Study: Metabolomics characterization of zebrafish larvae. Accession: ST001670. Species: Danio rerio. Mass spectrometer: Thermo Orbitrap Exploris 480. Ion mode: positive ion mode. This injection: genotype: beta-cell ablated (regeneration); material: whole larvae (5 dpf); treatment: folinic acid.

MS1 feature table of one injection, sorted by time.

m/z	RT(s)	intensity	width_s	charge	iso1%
453.235	436	3.3e5	4	-	-
265.085	436	3.2e5	4	-	-
276.144	436	2.5e5	4	-	-
414.127	436	2.2e5	5	1	25
284.080	436	1.9e5	4	-	-
415.058	436	1.9e5	4	-	-
227.103	436	1.8e5	4	-	-
174.149	436	1.8e5	7	-	-
532.262	436	1.7e5	3	-	-
432.085	436	1.7e5	5	-	-
499.281	436	1.6e5	4	2	42
204.098	436	1.6e5	3	-	-
297.108	436	1.5e5	5	-	-
191.042	436	1.3e5	3	-	-
347.023	436	1.1e5	3	-	-
260.087	436	1.1e5	3	-	-
452.232	436	9.1e4	3	-	-
376.172	436	8.5e4	7	-	-
568.138	436	8.2e4	3	-	-
645.164	436	8.1e4	3	-	-
827.179	436	7.5e4	3	-	-
294.155	436	7.1e4	6	-	-
539.127	436	6.9e4	3	-	-
379.181	437	6.0e5	4	-	-
227.167	437	4.7e5	5	-	-
615.155	437	4.6e5	4	-	-
324.059	437	4.4e5	4	-	-
84.044	437	3.1e5	3	-	-
375.187	437	2.9e5	4	-	-
303.159	437	2.3e5	3	-	-
335.064	437	2.3e5	3	-	-
176.113	437	2.3e5	4	-	-
248.113	437	2.0e5	5	-	-
163.133	437	1.6e5	175	-	-
146.027	437	1.6e5	5	-	-
262.086	437	1.6e5	5	-	-
378.178	437	1.3e5	5	-	-
361.171	437	1.1e5	7	-	-
325.043	437	8.8e4	3	-	-
226.164	437	7.9e4	3	-	-
231.098	437	7.0e4	5	-	-
471.149	437	6.9e4	3	-	-
299.100	437	6.1e5	5	-	-
363.076	437	4.3e5	5	-	-
318.105	437	3.2e5	5	-	-
359.072	437	2.3e5	3	-	-
689.299	437	2.3e5	4	1	34
269.161	437	2.1e5	4	-	-
176.092	437	2.0e5	4	-	-
432.209	437	1.9e5	3	-	-
174.123	437	1.8e5	4	-	-
414.235	437	1.7e5	5	-	-
349.055	437	1.5e5	5	-	-
427.061	437	1.3e5	4	-	-
146.051	437	1.0e5	4	-	-
342.094	437	9.2e4	3	-	-
164.074	437	9.0e4	4	-	-
398.203	437	8.1e4	3	-	-
303.187	437	7.7e4	3	-	-
214.107	437	7.1e4	3	-	-
186.059	438	6.2e5	5	-	-
246.145	438	4.9e5	5	-	-
675.283	438	4.1e5	6	-	-
243.080	438	3.8e5	5	-	-
194.118	438	3.4e5	9	-	-
641.225	438	2.4e5	3	-	-
212.114	438	2.2e5	4	-	-
168.036	438	1.9e5	5	-	-
547.103	438	1.6e5	3	-	-
327.106	438	1.6e5	3	-	-
80.279	438	1.3e5	3	-	-
489.135	438	1.2e5	3	-	-
90.055	438	1.2e5	20	-	-
303.092	438	1.1e5	5	-	-
530.146	438	1.1e5	3	-	-
269.117	438	1.1e5	3	-	-
159.113	438	9.2e4	10	-	-
531.148	439	5.8e5	5	-	-
326.207	439	3.5e5	14	-	-
177.087	439	1.4e5	3	-	-
258.153	439	1.0e5	6	-	-
188.128	439	7.5e4	5	-	-
743.188	439	4.0e5	3	-	-
519.127	439	3.3e5	5	-	-
245.161	439	2.6e5	5	-	-
469.130	439	1.9e5	5	-	-
268.104	439	1.8e5	9	-	-
162.112	439	1.6e5	4	-	-
79.024	439	1.3e5	5	-	-
146.980	439	1.2e5	11	-	-
223.053	439	1.1e5	5	-	-
135.067	439	1.0e5	5	-	-
202.073	439	8.3e4	3	-	-
149.058	440	6.0e5	5	-	-
475.143	440	3.4e5	3	-	-
249.999	440	3.4e5	7	-	-
584.089	440	3.3e5	7	-	-
601.133	440	2.5e5	7	-	-
88.052	440	2.3e5	4	-	-
106.062	440	2.0e5	5	-	-
676.287	440	1.8e5	5	-	-
533.114	440	1.7e5	4	-	-
364.107	440	1.4e5	3	-	-
778.098	440	1.4e5	3	-	-
405.069	440	1.2e5	3	-	-
217.118	440	1.1e5	15	-	-
576.146	440	1.0e5	3	-	-
155.076	440	1.0e5	4	-	-
234.025	441	6.2e5	5	-	-
194.033	441	4.5e5	5	-	-
175.071	441	3.7e5	5	-	-
216.014	441	3.4e5	6	-	-
445.061	441	2.4e5	4	-	-
262.129	441	1.4e5	4	-	-
276.071	441	9.2e4	4	-	-
720.129	441	8.6e4	3	-	-
327.211	441	8.2e4	6	-	-
513.179	441	6.5e5	4	-	-
195.017	441	4.6e5	6	-	-
725.220	441	3.6e5	3	-	-
624.258	441	2.4e5	7	-	-
247.094	441	2.3e5	16	-	-
537.168	441	1.8e5	5	-	-
512.176	441	1.6e5	3	-	-
130.904	441	1.3e5	14	-	-
123.980	441	1.1e5	6	-	-
135.088	442	5.2e5	5	-	-
639.073	442	3.6e5	5	-	-
455.225	442	1.3e5	5	-	-
246.054	442	1.3e5	6	-	-
239.130	442	1.1e5	4	-	-
342.105	443	7.1e5	5	-	-
405.010	443	7.0e5	9	-	-
76.038	443	6.4e5	5	-	-
182.109	443	5.8e5	5	-	-
605.286	443	5.0e5	4	-	-
105.035	443	4.8e5	5	-	-
105.037	443	3.7e5	5	-	-
300.136	443	3.5e5	4	-	-
818.329	443	3.3e5	3	-	-
731.179	443	3.2e5	4	-	-
325.129	443	2.8e5	6	-	-
135.085	443	2.4e5	5	-	-
267.125	443	2.4e5	3	-	-
76.037	443	2.3e5	6	-	-
406.160	443	1.9e5	7	-	-
604.282	443	1.8e5	3	-	-
131.904	443	1.6e5	24	-	-
625.219	443	1.4e5	3	-	-
442.053	443	1.4e5	7	-	-
373.171	443	1.4e5	6	-	-
75.787	443	1.4e5	3	-	-
75.786	443	1.2e5	5	-	-
88.078	443	9.5e4	3	-	-
705.260	443	5.7e5	3	-	-
704.257	443	2.5e5	3	-	-
285.136	443	2.0e5	5	-	-
239.117	443	2.0e5	5	-	-
531.203	443	1.8e5	3	-	-
238.038	443	1.6e5	5	-	-
341.103	443	1.5e5	5	-	-
199.117	443	1.1e5	5	-	-
82.048	443	1.0e5	9	-	-
416.034	444	5.7e5	9	-	-
139.055	444	5.3e5	5	-	-
88.039	444	3.6e5	5	-	-
228.115	444	2.4e5	7	-	-
198.097	444	2.1e5	7	-	-
369.100	444	2.1e5	5	-	-
346.160	444	1.8e5	3	-	-
363.199	444	1.5e5	5	-	-
491.198	444	1.3e5	3	-	-
415.030	444	1.3e5	8	-	-
361.171	444	1.3e5	4	-	-
201.087	444	1.2e5	3	-	-
332.184	444	1.1e5	4	-	-
360.140	444	1.1e5	4	-	-
74.024	444	1.1e5	4	-	-
155.154	444	9.2e4	5	-	-
603.371	444	6.9e4	4	-	-
289.144	445	5.8e5	4	-	-
353.105	445	2.6e5	4	-	-
144.066	445	2.4e5	4	-	-
417.161	445	1.7e5	4	-	-
320.145	445	1.4e5	3	-	-
78.067	445	1.2e5	7	-	-
252.054	445	9.0e4	3	-	-
160.043	445	8.7e4	4	-	-
187.071	445	8.2e4	6	-	-
606.085	445	7.9e4	3	-	-
285.085	445	6.4e5	4	-	-
263.087	445	5.4e5	3	-	-
771.130	445	4.8e5	4	-	-
289.157	445	4.6e5	4	-	-
249.108	445	4.3e5	4	-	-
244.137	445	4.0e5	5	-	-
184.044	445	3.9e5	3	-	-
433.060	445	3.8e5	4	-	-
268.069	445	3.6e5	3	-	-
219.005	445	3.2e5	4	-	-
